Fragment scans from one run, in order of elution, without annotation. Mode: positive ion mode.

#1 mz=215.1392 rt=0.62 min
{Peak: 215.1370 / 100; Peak: 197.0913 / 7; Peak: 180.0752 / 11; Peak: 174.0955 / 11; Peak: 174.0403 / 7; Peak: 173.0939 / 59; Peak: 162.9506 / 6; Peak: 161.0742 / 5; Peak: 152.0747 / 7; Peak: 138.0567 / 6; Peak: 131.9512 / 6; Peak: 131.0804 / 20; Peak: 127.0868 / 12; Peak: 84.9625 / 5}

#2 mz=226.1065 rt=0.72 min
{Peak: 226.1055 / 100; Peak: 209.1272 / 11; Peak: 208.0974 / 12; Peak: 198.9903 / 9; Peak: 174.0432 / 9; Peak: 150.0596 / 8; Peak: 136.0105 / 8; Peak: 132.0591 / 8; Peak: 130.0514 / 9; Peak: 126.0551 / 17; Peak: 121.0764 / 8; Peak: 101.0557 / 12; Peak: 96.0482 / 10; Peak: 80.0504 / 9}

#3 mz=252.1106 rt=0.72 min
{Peak: 252.1067 / 6; Peak: 219.0309 / 3; Peak: 216.0532 / 4; Peak: 205.0200 / 3; Peak: 176.1119 / 4; Peak: 162.1160 / 4; Peak: 150.0613 / 3; Peak: 144.0424 / 3; Peak: 142.9648 / 4; Peak: 138.0454 / 3; Peak: 137.0468 / 100; Peak: 136.0635 / 19; Peak: 124.0440 / 4; Peak: 91.0537 / 3}

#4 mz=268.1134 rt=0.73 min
{Peak: 252.0996 / 6; Peak: 235.1054 / 7; Peak: 206.1175 / 6; Peak: 153.0621 / 24; Peak: 152.0573 / 100; Peak: 152.0322 / 6; Peak: 150.0569 / 10; Peak: 140.0579 / 6; Peak: 139.0485 / 6; Peak: 137.0470 / 67; Peak: 136.0613 / 93; Peak: 135.0277 / 13; Peak: 126.0568 / 7; Peak: 103.0411 / 6}

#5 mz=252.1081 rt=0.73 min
{Peak: 238.7340 / 6; Peak: 237.1569 / 4; Peak: 235.0702 / 4; Peak: 206.0793 / 5; Peak: 189.1051 / 4; Peak: 184.9636 / 4; Peak: 184.9289 / 4; Peak: 152.9919 / 5; Peak: 137.0461 / 100; Peak: 136.0846 / 6; Peak: 136.0621 / 37; Peak: 134.0612 / 4; Peak: 119.0373 / 8; Peak: 87.0476 / 5}

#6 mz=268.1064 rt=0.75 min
{Peak: 268.1045 / 21; Peak: 266.0830 / 4; Peak: 258.1506 / 4; Peak: 223.0219 / 4; Peak: 218.0370 / 4; Peak: 153.0613 / 7; Peak: 152.0572 / 100; Peak: 150.0559 / 6; Peak: 137.0477 / 44; Peak: 136.0636 / 42; Peak: 135.9283 / 5; Peak: 117.0542 / 5; Peak: 116.9845 / 4; Peak: 113.0545 / 5}

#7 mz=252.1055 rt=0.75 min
{Peak: 235.0950 / 8; Peak: 234.0716 / 5; Peak: 206.1176 / 7; Peak: 194.0789 / 4; Peak: 189.0619 / 4; Peak: 168.0302 / 5; Peak: 165.1041 / 12; Peak: 153.0707 / 6; Peak: 151.9998 / 6; Peak: 144.0704 / 5; Peak: 140.9673 / 7; Peak: 137.0473 / 100; Peak: 136.0645 / 52; Peak: 125.0261 / 5}

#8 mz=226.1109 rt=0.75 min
{Peak: 226.1075 / 100; Peak: 224.0681 / 7; Peak: 209.1289 / 12; Peak: 197.0927 / 6; Peak: 196.0962 / 12; Peak: 168.0638 / 5; Peak: 152.9553 / 5; Peak: 143.9606 / 6; Peak: 126.0563 / 27; Peak: 121.0640 / 7; Peak: 108.0482 / 19; Peak: 101.0575 / 9; Peak: 97.0822 / 6; Peak: 84.0548 / 13}

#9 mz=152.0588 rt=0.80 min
{Peak: 152.0584 / 100; Peak: 141.1037 / 8; Peak: 135.0281 / 13; Peak: 128.0218 / 7; Peak: 116.9334 / 8; Peak: 111.0137 / 6; Peak: 110.0355 / 6; Peak: 103.0546 / 6; Peak: 89.0596 / 14}

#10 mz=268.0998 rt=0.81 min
{Peak: 251.2373 / 4; Peak: 224.0664 / 4; Peak: 223.1418 / 4; Peak: 182.0868 / 8; Peak: 153.0601 / 6; Peak: 152.0576 / 100; Peak: 150.0542 / 6; Peak: 137.0709 / 6; Peak: 137.0465 / 84; Peak: 136.0631 / 65; Peak: 133.1133 / 4; Peak: 133.0511 / 4; Peak: 123.0470 / 4; Peak: 88.0300 / 5}

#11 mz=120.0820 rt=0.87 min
{Peak: 120.0832 / 100; Peak: 115.9686 / 9; Peak: 96.9963 / 6; Peak: 78.9863 / 5}

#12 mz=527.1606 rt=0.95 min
{Peak: 456.1795 / 8; Peak: 456.1152 / 8; Peak: 346.1494 / 12; Peak: 305.1418 / 9; Peak: 292.1188 / 12; Peak: 276.0814 / 12; Peak: 275.0757 / 66; Peak: 272.1113 / 8; Peak: 166.0885 / 13; Peak: 160.0273 / 15; Peak: 159.0282 / 100; Peak: 151.0425 / 8; Peak: 140.0686 / 8; Peak: 82.9048 / 11}

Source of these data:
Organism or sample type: Homo sapiens
Instrument: maXis
Study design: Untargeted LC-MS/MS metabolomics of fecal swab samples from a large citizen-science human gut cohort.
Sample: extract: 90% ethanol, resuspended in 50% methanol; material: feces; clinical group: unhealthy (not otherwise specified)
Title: AmericanGut3K dataset
Keywords: Fecal
Repository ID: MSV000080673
